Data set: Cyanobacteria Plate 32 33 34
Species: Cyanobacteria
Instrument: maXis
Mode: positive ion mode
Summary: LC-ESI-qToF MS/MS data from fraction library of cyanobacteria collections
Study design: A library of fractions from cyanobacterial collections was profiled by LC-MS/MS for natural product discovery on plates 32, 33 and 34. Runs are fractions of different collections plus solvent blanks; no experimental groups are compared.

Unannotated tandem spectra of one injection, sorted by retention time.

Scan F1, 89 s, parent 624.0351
204.9777,4
269.9976,6
288.9294,5
331.9489,8
351.9639,4
352.9329,4
391.9806,5
393.9650,7
411.9742,4
413.9758,5
415.9697,5
455.9843,11
475.9905,5
477.9809,5
540.0071,14
558.0198,13
622.0284,100
622.1230,6

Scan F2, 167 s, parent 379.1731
128.9964,6
185.1145,100
186.1196,8
189.0832,7
191.0321,10
217.0522,13
235.0617,8
276.1708,6
342.1906,10
360.1990,6
361.2066,4
362.2104,8
377.1490,6
379.1716,14

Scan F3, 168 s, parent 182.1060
107.0682,35
119.0525,10
123.9935,10
145.0158,16
154.0742,19
157.0546,8
163.0266,11
163.1308,100
182.1069,43

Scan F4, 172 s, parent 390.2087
97.0100,8
99.0241,3
105.0687,8
107.0483,5
117.0686,5
119.0845,5
123.0243,3
125.0298,3
129.0700,7
137.0453,3
140.0523,9
141.0382,7
145.1012,4
147.0806,4
152.0527,4
166.0695,6
178.0699,5
180.0854,3
222.0946,4
243.1220,4
290.1598,10
291.1563,4
304.1324,4
318.1480,6
324.1751,5
342.1889,33
343.1916,6
344.2011,4
356.2052,13
357.2037,3
358.2200,17
374.2145,100
375.2179,17
376.2307,59
388.1912,7
390.2069,7

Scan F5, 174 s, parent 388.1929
97.0110,9
99.0255,8
132.0818,11
133.0624,9
140.0551,7
143.0841,9
153.0930,6
155.0832,6
166.0643,7
231.1010,8
260.1069,7
308.9740,6
314.1516,8
334.1509,6
338.1575,15
338.2035,5
356.1897,9
359.1783,9
370.1831,15
372.2003,10
374.2122,14
386.1454,6
388.1926,100

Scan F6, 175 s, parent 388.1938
117.0700,5
129.0680,10
133.0704,5
135.0838,5
137.0429,7
140.0511,5
141.0585,6
147.0846,4
149.0257,7
154.0796,5
165.0584,5
166.0660,7
168.0951,7
197.1203,4
216.0876,8
218.0999,5
233.1090,7
243.1220,5
251.1045,7
257.1029,5
260.1065,7
304.1306,7
317.2086,6
338.1531,12
342.1872,7
356.1698,8
356.2048,7
370.1822,12
372.1978,7
373.1989,6
374.2100,15
388.1933,100

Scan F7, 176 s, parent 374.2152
91.0543,3
96.0835,4
105.0678,4
121.1000,3
129.0680,4
131.0874,10
133.0883,4
140.0499,10
142.0750,3
152.0529,10
154.0652,7
159.0777,6
162.0367,3
166.0695,5
185.1340,5
200.0475,4
203.0768,5
204.0824,4
205.1277,3
216.1176,3
220.0762,6
223.1130,4
230.1024,4
254.1093,4
282.1286,6
316.1350,7
325.1710,4
342.1859,9
343.1946,4
358.2221,5
374.2145,100

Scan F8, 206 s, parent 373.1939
97.0093,32
97.0632,17
131.0815,20
139.0485,30
140.0519,17
140.0705,30
142.0777,18
149.0955,16
152.0490,25
155.0592,28
155.0864,26
163.1093,19
165.0768,23
167.0827,16
181.1063,17
341.1743,32
342.1970,17
343.1872,25
344.2008,51
358.2114,33
371.1827,37
373.1941,100

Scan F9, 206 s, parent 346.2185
105.0682,7
133.1011,5
134.0952,3
137.0393,6
140.0512,3
145.1023,3
147.1133,3
152.0503,5
161.1281,3
166.0663,3
171.1140,4
217.1192,10
302.2226,4
326.1936,6
327.1958,4
329.2214,4
344.2007,4
346.2193,100

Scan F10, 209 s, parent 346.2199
99.0250,4
116.0482,5
119.0826,7
140.0520,7
148.1103,9
152.0514,8
153.0647,5
155.0857,6
166.0715,9
181.1010,4
217.1160,8
326.1917,8
328.2040,7
344.2018,6
346.2194,100

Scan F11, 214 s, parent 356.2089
179.1074,54
181.0984,41
197.1303,48
254.1309,40
283.2080,43
301.2129,95
319.2238,100

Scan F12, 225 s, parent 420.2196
129.0543,12
129.0708,14
131.0867,13
140.0514,9
151.1095,7
166.0663,11
168.0425,12
180.0843,9
201.1102,8
208.0823,9
210.0941,12
220.0715,12
358.1997,8
360.1955,12
372.2079,7
401.2148,22
404.1814,9
418.2247,10
420.2195,100
